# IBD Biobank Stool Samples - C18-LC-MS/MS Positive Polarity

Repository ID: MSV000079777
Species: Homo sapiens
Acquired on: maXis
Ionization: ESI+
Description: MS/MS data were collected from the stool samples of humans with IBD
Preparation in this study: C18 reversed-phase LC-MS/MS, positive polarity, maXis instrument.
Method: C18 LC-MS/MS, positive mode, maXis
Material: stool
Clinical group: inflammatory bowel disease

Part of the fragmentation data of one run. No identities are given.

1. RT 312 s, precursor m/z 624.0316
622.0294   100%, 540.0045   13%, 477.9896   6%, 558.0151   5%, 455.9851   3%, 393.9697   3%, 475.9921   3%, 415.9718   3%, 624.0307   3%

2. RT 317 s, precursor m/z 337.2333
283.0590   100%, 284.0641   15%, 337.2365   13%, 259.0567   11%, 213.0565   10%, 241.0523   10%, 157.0623   8%, 186.8754   7%, 229.0805   7%, 304.1569   7%, 204.1478   7%, 151.0208   6%, 201.1568   6%, 95.0838   6%, 186.9760   6%, 196.2033   6%, 215.1071   6%, 133.0975   6%

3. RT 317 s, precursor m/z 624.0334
622.0285   100%, 540.0047   14%, 477.9875   6%, 558.0159   4%, 475.9926   3%, 455.9854   3%, 393.9686   3%, 413.9763   2%, 415.9703   2%, 624.0325   2%, 331.9527   2%, 541.0068   2%, 351.9572   2%

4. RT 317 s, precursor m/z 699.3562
699.3521   100%, 437.1897   23%, 357.2775   9%, 317.1541   9%, 440.2050   9%, 577.3581   9%, 405.0293   8%, 349.2117   8%, 333.1750   8%, 696.4504   8%, 186.1207   8%, 428.9179   8%, 387.2627   8%, 438.1917   8%, 443.1949   8%, 264.0183   7%, 294.1356   7%, 367.1634   7%

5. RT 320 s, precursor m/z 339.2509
283.0594   100%, 321.2552   15%, 259.0546   13%, 339.2492   13%, 147.0437   13%, 285.0603   11%, 284.0598   11%, 220.7489   10%, 242.0505   10%, 247.2310   10%, 173.1486   9%, 185.0593   9%, 305.1493   9%, 236.2632   9%, 107.0711   9%, 268.1623   9%, 228.9813   9%, 165.1275   9%

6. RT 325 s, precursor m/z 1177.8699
357.2745   100%, 358.2778   28%, 375.2852   20%, 785.5851   7%, 339.2637   6%, 376.2865   4%, 359.2812   4%, 787.5900   4%, 786.5826   3%, 767.5710   3%, 195.1383   2%, 394.2989   2%

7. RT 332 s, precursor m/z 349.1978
349.1976   100%, 123.0440   22%, 143.0910   14%, 278.2448   12%, 328.1687   12%, 114.0107   12%, 250.2592   12%, 133.0653   11%, 293.2191   11%, 237.0213   11%, 318.0927   11%, 188.0946   11%, 236.8622   11%, 147.0773   10%, 131.9532   9%, 163.0725   9%, 220.0788   9%, 192.1372   9%

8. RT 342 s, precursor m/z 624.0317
622.0289   100%, 540.0052   15%, 477.9878   5%, 558.0154   5%, 455.9855   4%, 475.9930   3%, 393.9689   3%, 624.0339   2%, 331.9529   2%, 415.9717   2%

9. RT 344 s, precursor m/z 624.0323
622.0288   100%, 540.0051   11%, 477.9889   5%, 558.0151   4%, 475.9922   4%, 455.9854   3%, 393.9697   3%, 413.9756   3%, 624.0318   2%, 331.9522   2%

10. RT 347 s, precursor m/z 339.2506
339.2487   100%, 337.2387   9%, 288.1967   6%, 163.0218   6%, 337.2083   6%, 207.0807   6%, 138.1390   6%, 209.1080   6%, 97.9898   6%, 152.0779   6%, 236.1990   6%, 123.0772   5%, 236.8410   5%, 78.9401   5%, 95.0818   5%, 148.0529   5%, 221.1310   5%, 337.3241   5%

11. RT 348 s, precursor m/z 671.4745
373.2244   100%, 355.2146   63%, 671.4736   41%, 374.2299   28%, 391.2383   23%, 356.2195   17%, 359.1689   14%, 339.2504   11%, 375.2407   9%, 337.2071   8%, 392.2379   7%, 148.0747   6%, 373.2776   6%, 377.2088   6%, 437.2046   5%, 395.2284   4%, 119.0878   4%, 228.0617   4%

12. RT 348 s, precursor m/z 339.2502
339.2488   100%, 148.1197   24%, 149.1367   22%, 217.0843   14%, 135.1127   13%, 173.1041   13%, 295.2036   13%, 105.0666   12%, 187.1418   12%, 325.7069   12%, 112.0223   12%, 131.0825   12%, 133.1021   12%, 162.1322   12%, 292.2772   12%, 145.0762   12%, 183.0650   12%, 291.2111   12%

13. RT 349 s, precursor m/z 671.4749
373.2249   100%, 355.2147   78%, 671.4711   41%, 391.2357   29%, 374.2274   23%, 356.2139   21%, 375.2337   16%, 340.2491   13%, 359.1585   11%, 258.1089   10%, 371.2096   10%, 669.4880   9%, 392.2443   9%, 197.1176   9%, 437.1919   9%, 359.1875   8%, 669.3456   8%, 371.2226   8%

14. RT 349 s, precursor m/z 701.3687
701.3718   100%, 195.9630   18%, 437.1927   17%, 539.3120   17%, 119.0865   15%, 371.1189   13%, 438.1989   13%, 593.2830   12%, 385.2377   11%, 177.9486   10%, 531.2682   10%, 189.1676   9%, 237.0306   9%, 339.2418   9%, 367.1510   9%, 123.1191   9%, 359.1999   8%, 247.1215   8%

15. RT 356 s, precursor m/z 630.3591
162.0757   100%, 155.0102   51%, 229.0479   33%, 391.1573   24%, 98.9838   19%, 438.1938   17%, 144.0648   17%, 437.1978   16%, 229.0805   16%, 199.1854   16%, 384.3123   15%, 470.3001   14%, 163.0775   13%, 245.1320   12%, 405.1560   12%, 399.2137   12%, 281.1005   12%, 137.0478   11%

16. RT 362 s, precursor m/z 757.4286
343.2232   100%, 437.1906   61%, 344.2245   30%, 438.1950   22%, 439.1957   11%, 339.2473   6%, 343.2730   6%, 138.0945   6%, 347.2641   5%, 438.0430   5%, 499.2524   5%, 520.2410   5%, 489.1378   5%, 540.6813   5%, 613.3166   5%, 493.3716   5%, 147.0701   5%, 391.2470   5%

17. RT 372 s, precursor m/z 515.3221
137.0453   100%, 515.3250   26%, 513.3472   19%, 395.3391   14%, 184.0725   13%, 159.1133   13%, 207.1065   12%, 193.1664   11%, 283.1840   11%, 207.1322   11%, 239.0794   11%, 381.2157   10%, 154.0823   10%, 174.0076   10%, 346.2629   10%, 129.0988   10%, 323.0184   10%, 394.7544   10%

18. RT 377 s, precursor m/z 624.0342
622.0289   100%, 540.0057   12%, 477.9878   6%, 558.0157   4%, 393.9697   3%, 475.9922   3%, 455.9856   3%, 415.9709   2%, 624.0330   2%, 413.9757   2%

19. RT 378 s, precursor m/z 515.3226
137.0454   100%, 515.3231   18%, 513.3467   10%, 459.2499   6%, 313.2764   5%, 392.2345   5%, 96.0885   5%, 138.0485   5%, 280.2179   5%, 103.0050   5%, 286.1855   5%, 459.1977   5%, 131.9784   5%, 303.0312   5%, 107.0875   5%, 114.0871   4%, 143.0886   4%, 236.1470   4%

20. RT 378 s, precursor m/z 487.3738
487.3782   100%, 327.1537   16%, 153.1288   14%, 485.3533   14%, 373.0666   14%, 257.2250   12%, 97.1239   12%, 256.9700   12%, 484.3708   12%, 217.1194   12%, 262.8214   12%, 189.1320   11%, 281.0771   11%, 165.0354   11%, 120.9671   11%, 121.1048   11%, 99.0453   11%, 363.1891   11%

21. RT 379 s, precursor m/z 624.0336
622.0285   100%, 540.0046   12%, 477.9877   5%, 558.0149   5%, 393.9673   5%, 624.0298   3%, 475.9918   3%, 413.9760   3%, 455.9879   2%, 415.9722   2%

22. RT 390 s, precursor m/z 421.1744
421.1718   100%, 264.1024   26%, 147.1160   23%, 323.0470   19%, 151.0739   18%, 185.1323   17%, 230.9345   16%, 281.2472   16%, 148.1086   16%, 123.0442   15%, 359.1774   15%, 182.0297   15%, 328.6661   15%, 290.0760   14%, 329.2048   14%, 201.1569   14%, 133.0906   14%, 136.1163   14%

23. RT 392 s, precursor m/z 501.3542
501.3533   100%, 499.3677   27%, 202.0157   14%, 459.2468   12%, 198.9723   11%, 291.2031   11%, 173.0596   10%, 119.8569   9%, 328.2409   9%, 103.0534   9%, 187.1527   8%, 499.4363   8%, 422.1441   8%, 155.9880   8%, 175.1079   8%, 219.1716   8%, 241.1893   8%, 418.8913   8%

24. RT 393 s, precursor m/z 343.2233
343.2224   100%, 341.2673   16%, 147.1183   15%, 172.9576   14%, 310.0402   14%, 150.9841   13%, 165.1274   12%, 187.0874   12%, 309.0874   12%, 157.0623   11%, 204.0199   11%, 312.0841   11%, 127.8663   10%, 199.0311   10%, 236.8317   10%, 121.1005   10%, 181.0521   10%, 123.0529   10%

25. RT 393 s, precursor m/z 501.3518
501.3537   100%, 499.3695   31%, 457.3286   12%, 288.2134   11%, 346.1945   11%, 499.3248   10%, 461.7870   10%, 145.1025   10%, 353.2236   10%, 459.2617   10%, 151.0183   9%, 240.0576   9%, 245.1942   9%, 140.0354   9%, 215.1410   9%, 145.1719   9%, 255.1221   9%, 265.1030   9%

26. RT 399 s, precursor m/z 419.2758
419.2752   100%, 335.1839   12%, 149.0231   10%, 95.0838   10%, 147.1152   7%, 164.1456   7%, 183.1149   7%, 317.0128   7%, 203.1789   6%, 159.9956   6%, 359.2483   6%, 157.1272   6%, 242.2186   6%, 340.2109   6%, 151.1216   6%, 134.0717   6%, 120.0935   6%, 176.1538   6%

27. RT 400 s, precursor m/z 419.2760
419.2759   100%, 353.3210   12%, 343.1949   11%, 161.1290   10%, 335.1957   9%, 318.1855   9%, 149.0269   8%, 367.2959   7%, 126.0567   7%, 235.1158   7%, 290.1573   7%, 380.9092   7%, 149.1312   7%, 359.2617   7%, 332.2217   7%, 370.2045   7%, 100.9676   7%, 387.2707   6%

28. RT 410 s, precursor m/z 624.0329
622.0292   100%, 540.0048   15%, 477.9877   5%, 558.0151   4%, 393.9691   3%, 455.9853   3%, 475.9914   3%, 624.0342   3%, 413.9761   2%

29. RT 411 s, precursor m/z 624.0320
622.0285   100%, 540.0055   12%, 477.9871   6%, 558.0153   4%, 393.9697   3%, 455.9861   3%, 624.0322   3%, 475.9914   2%

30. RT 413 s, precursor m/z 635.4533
337.2045   100%, 355.2157   84%, 356.2178   32%, 338.2097   21%, 321.2390   17%, 319.1914   17%, 340.1938   16%, 339.1919   16%, 335.2167   13%, 335.2567   11%, 357.2224   10%, 137.1316   9%, 322.2514   9%, 158.0804   9%, 337.1039   9%, 341.2053   8%, 373.2187   8%, 223.1059   8%

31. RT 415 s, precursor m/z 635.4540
355.2138   100%, 337.2039   65%, 319.1926   23%, 356.2215   20%, 339.1898   19%, 338.2090   16%, 335.2568   15%, 321.2408   15%, 322.2383   14%, 336.2693   11%, 373.2298   11%, 353.1786   10%, 335.1644   10%, 199.0564   9%, 355.2627   9%, 340.1917   9%, 351.1729   8%, 341.2112   8%

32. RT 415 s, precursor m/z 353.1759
297.0750   100%, 335.1635   40%, 319.1910   27%, 298.0745   23%, 164.9965   18%, 255.0587   18%, 338.1950   16%, 168.9943   15%, 283.1176   15%, 333.1444   15%, 165.0369   14%, 337.2011   13%, 211.1451   13%, 153.0404   13%, 215.0595   13%, 121.0262   12%, 196.0809   12%, 123.1191   12%

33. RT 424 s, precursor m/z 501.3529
501.3514   100%, 499.3692   57%, 187.1490   16%, 219.1710   16%, 411.2456   15%, 194.0182   12%, 194.1124   11%, 405.1573   11%, 483.3502   11%, 245.1475   11%, 335.1954   11%, 498.4357   11%, 179.1767   10%, 325.0973   10%, 113.0006   10%, 223.1000   10%, 258.1664   10%, 280.2280   10%

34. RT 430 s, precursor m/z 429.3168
429.3172   100%, 173.0941   43%, 173.1370   28%, 159.1152   27%, 205.1601   26%, 107.0835   24%, 115.0376   23%, 255.2179   23%, 163.1142   23%, 135.1169   22%, 271.2060   20%, 147.1111   20%, 391.1659   19%, 150.1354   18%, 411.2918   17%, 201.0892   16%, 105.0722   16%, 179.1421   16%

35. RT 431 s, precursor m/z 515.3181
233.1901   100%, 515.3187   79%, 413.2110   34%, 431.2231   25%, 234.1947   21%, 449.2375   21%, 156.0101   18%, 415.2501   15%, 389.1909   14%, 416.2506   14%, 388.1903   12%, 359.2954   12%, 339.2919   12%, 140.0707   11%, 433.2625   11%, 411.1949   10%, 285.0240   10%, 340.2913   10%

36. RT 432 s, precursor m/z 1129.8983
359.2950   100%, 360.2974   22%, 341.2837   12%, 323.2725   4%, 342.2865   4%, 195.1382   3%, 361.3006   3%, 249.1843   3%, 149.1320   3%, 177.1635   3%, 245.2264   2%, 209.1536   2%, 263.2001   2%, 163.1477   2%, 223.1680   2%

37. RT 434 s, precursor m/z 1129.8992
359.2943   100%, 360.2974   27%, 341.2840   15%, 323.2731   5%, 342.2865   4%, 149.1318   4%, 195.1376   4%, 361.2997   3%, 249.1843   3%, 245.2259   3%, 263.2006   3%, 163.1477   3%, 223.1688   3%, 209.1532   3%, 177.1631   3%, 169.1221   3%, 191.1791   2%

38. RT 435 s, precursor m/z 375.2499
375.2509   100%, 323.2785   18%, 121.1006   14%, 163.1450   13%, 259.2024   12%, 215.1820   12%, 189.1637   12%, 337.2184   11%, 163.1183   11%, 133.0998   10%, 220.1705   10%, 335.1763   10%, 161.1345   10%, 255.1826   10%, 147.0799   9%, 314.2265   9%, 58.0691   9%, 183.1149   9%

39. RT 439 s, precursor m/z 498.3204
124.0383   100%, 155.0098   66%, 98.9849   26%, 451.2759   22%, 433.2608   15%, 173.0177   13%, 415.2522   12%, 498.3230   11%, 124.0633   10%, 156.0145   9%, 229.0446   9%, 161.1302   8%, 437.3000   8%, 217.1545   7%, 310.2572   7%, 175.1466   7%, 358.2097   7%, 93.0671   6%

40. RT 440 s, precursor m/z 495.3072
155.0101   100%, 98.9832   36%, 124.0385   23%, 229.0465   12%, 173.0206   8%, 140.0648   6%, 451.2701   5%, 135.1179   5%, 157.0164   5%, 305.2792   5%, 109.1012   3%, 495.3050   3%, 266.1252   3%, 433.2673   3%, 156.0162   3%, 493.2975   3%, 95.9580   3%, 416.2568   3%

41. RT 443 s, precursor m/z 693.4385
693.4394   100%, 375.2304   5%, 133.0794   4%, 319.2090   3%, 407.1726   3%, 397.2122   3%, 247.2062   3%, 341.1907   3%, 398.2116   3%, 399.2893   3%, 351.2254   3%, 367.2661   3%, 123.1064   2%, 301.1246   2%, 576.3652   2%, 602.2805   2%, 183.1111   2%, 185.0852   2%

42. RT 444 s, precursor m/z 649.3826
649.3809   100%, 375.2096   6%, 351.1214   5%, 319.1941   5%, 353.2303   3%, 320.1962   3%, 154.9945   2%, 353.1740   2%, 211.0166   2%, 333.1015   2%, 373.2902   2%, 647.3634   2%, 353.2776   2%, 647.4279   2%, 295.1328   2%, 294.9792   2%, 207.1141   2%, 459.1898   2%

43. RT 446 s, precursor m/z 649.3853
649.3846   100%, 319.1877   10%, 375.2161   7%, 351.1275   5%, 351.2146   4%, 433.2173   3%, 154.9945   3%, 350.2371   3%, 332.9584   3%, 211.0122   3%, 414.1865   2%, 228.0611   2%, 355.1952   2%, 361.2784   2%, 427.8692   2%, 219.1958   2%, 369.1379   2%, 228.1301   2%

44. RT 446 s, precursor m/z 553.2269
553.2267   100%, 551.3037   20%, 509.2057   8%, 525.2370   7%, 413.1733   5%, 431.1844   5%, 465.1857   4%, 526.2383   4%, 432.1797   4%, 551.2096   3%, 481.2208   3%, 482.2135   3%, 535.2226   3%, 510.2092   3%, 95.0786   3%, 524.1891   3%, 234.0340   3%, 449.1890   3%

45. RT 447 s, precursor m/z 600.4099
319.1943   100%, 301.1107   97%, 133.0727   74%, 320.1986   55%, 415.2164   41%, 177.0947   38%, 302.1163   31%, 307.1953   23%, 279.2030   17%, 265.2269   16%, 323.2209   15%, 134.0793   14%, 308.1976   14%, 597.3122   14%, 327.1760   13%, 600.4037   13%, 283.2362   12%, 416.2201   12%

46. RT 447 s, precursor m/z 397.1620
135.0678   100%, 107.0746   100%, 133.0536   54%, 323.2404   51%, 359.2607   47%, 341.2512   37%, 195.1213   35%, 161.1153   33%, 149.1191   33%, 355.1604   32%, 135.1055   32%, 119.0766   32%, 121.0904   31%, 181.1048   30%, 241.1737   29%, 177.1472   28%, 123.1032   27%, 163.1305   26%

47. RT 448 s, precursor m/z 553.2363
553.2370   100%, 551.3110   43%, 525.2436   19%, 371.1990   17%, 133.0748   15%, 535.2289   9%, 465.1839   8%, 449.1970   8%, 509.2129   8%, 174.0542   8%, 327.1775   8%, 413.1826   7%, 109.0934   7%, 480.1733   6%, 453.2334   6%, 551.2152   6%, 177.0947   6%, 510.2170   6%

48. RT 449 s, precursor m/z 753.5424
357.2506   100%, 358.2535   37%, 339.2411   33%, 359.2636   27%, 375.2599   24%, 376.2634   12%, 135.1071   11%, 340.2445   10%, 161.1196   10%, 147.1050   10%, 360.2673   9%, 195.1200   8%, 341.2551   8%, 149.1209   8%, 181.1053   7%, 175.1327   7%, 321.2321   6%, 323.2444   6%

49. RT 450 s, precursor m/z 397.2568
397.2555   100%, 335.1562   61%, 107.0813   59%, 355.1808   55%, 337.1701   55%, 135.0747   34%, 145.0953   32%, 119.0792   32%, 121.0971   32%, 323.2658   29%, 135.1097   29%, 161.1250   23%, 359.2829   23%, 338.1723   23%, 339.2098   23%, 115.9543   22%, 203.1745   22%, 207.0928   20%

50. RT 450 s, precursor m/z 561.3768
561.3773   100%, 189.1638   3%, 209.1410   2%, 319.2146   2%, 357.2667   2%, 488.2115   2%, 447.2029   2%, 558.3638   2%, 558.8289   2%, 221.1282   2%, 269.1596   2%, 237.1816   2%, 542.4067   2%, 109.1008   2%, 265.1279   2%, 286.8082   2%, 323.2390   2%, 431.3187   2%

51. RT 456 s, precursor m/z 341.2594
341.2573   100%, 339.2125   44%, 321.2026   18%, 313.2057   15%, 159.1094   14%, 133.1015   11%, 109.1002   10%, 317.2111   9%, 185.1256   8%, 135.0717   8%, 255.0913   8%, 298.2789   8%, 113.0933   8%, 109.0317   8%, 160.1178   8%, 282.1686   8%, 322.2093   8%, 143.0761   8%

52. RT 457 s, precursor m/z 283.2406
135.1055   100%, 107.0766   84%, 121.0912   69%, 149.1207   65%, 139.0995   41%, 163.1341   41%, 109.0921   37%, 95.0778   36%, 97.0564   33%, 167.1288   32%, 177.1484   31%, 191.1629   28%, 97.0932   28%, 153.1136   28%, 111.0712   27%, 93.0625   23%, 247.2214   20%, 125.0852   19%

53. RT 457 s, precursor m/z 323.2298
247.2199   100%, 323.2326   97%, 149.1188   96%, 97.0574   91%, 139.0986   72%, 135.1062   71%, 177.1497   70%, 121.0917   59%, 167.1298   57%, 93.0619   55%, 153.1150   48%, 248.2226   44%, 191.1600   44%, 107.0767   40%, 163.1346   40%, 205.1778   38%, 265.2358   36%, 321.1837   35%

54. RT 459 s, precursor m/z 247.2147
107.0737   100%, 135.1022   69%, 121.0885   58%, 93.0596   53%, 247.2139   44%, 91.0434   40%, 95.0739   35%, 149.1160   35%, 109.0882   31%, 177.1461   30%, 105.0568   28%, 163.1301   21%, 164.1357   19%, 108.0766   17%, 191.1584   17%, 122.0897   17%, 147.0998   16%, 133.0824   15%

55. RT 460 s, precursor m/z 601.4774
265.2271   100%, 247.2177   96%, 283.2364   83%, 284.2374   43%, 266.2289   35%, 149.1172   31%, 153.1118   30%, 135.1031   29%, 167.1257   28%, 163.1312   28%, 139.0976   26%, 181.1401   25%, 248.2199   25%, 177.1456   24%, 195.1542   21%, 191.1597   19%, 199.1488   18%, 185.1343   17%

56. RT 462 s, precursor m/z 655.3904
355.1562   100%, 337.1473   85%, 356.1583   21%, 338.1505   16%, 655.3912   7%, 353.1541   6%, 339.1496   5%, 373.1622   5%, 335.1369   4%, 357.1597   4%, 336.1432   3%, 352.2155   2%

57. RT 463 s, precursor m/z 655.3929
355.1574   100%, 337.1483   85%, 338.1499   23%, 356.1594   22%, 353.1597   8%, 335.1373   7%, 655.3925   7%, 373.1658   6%, 339.1498   5%, 357.1602   3%, 354.1596   3%, 336.1439   3%, 351.2156   2%

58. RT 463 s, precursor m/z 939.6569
639.4223   100%, 640.4252   35%, 357.1953   31%, 339.1864   19%, 375.2032   10%, 641.4268   8%, 358.1982   6%, 340.1884   5%, 376.2065   2%

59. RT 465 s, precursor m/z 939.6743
639.4345   100%, 640.4366   39%, 357.2016   38%, 339.1925   22%, 375.2108   13%, 641.4384   10%, 358.2047   7%, 340.1956   5%, 376.2124   3%

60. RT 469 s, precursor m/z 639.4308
357.2002   100%, 339.1911   92%, 375.2076   33%, 639.4301   29%, 321.1807   28%, 358.2024   24%, 340.1956   21%, 337.2481   13%, 376.2132   10%, 343.1892   9%, 341.1784   7%, 322.1837   7%, 323.2289   5%, 339.1411   5%, 359.2025   5%, 361.1866   5%, 342.1938   5%, 325.2311   4%
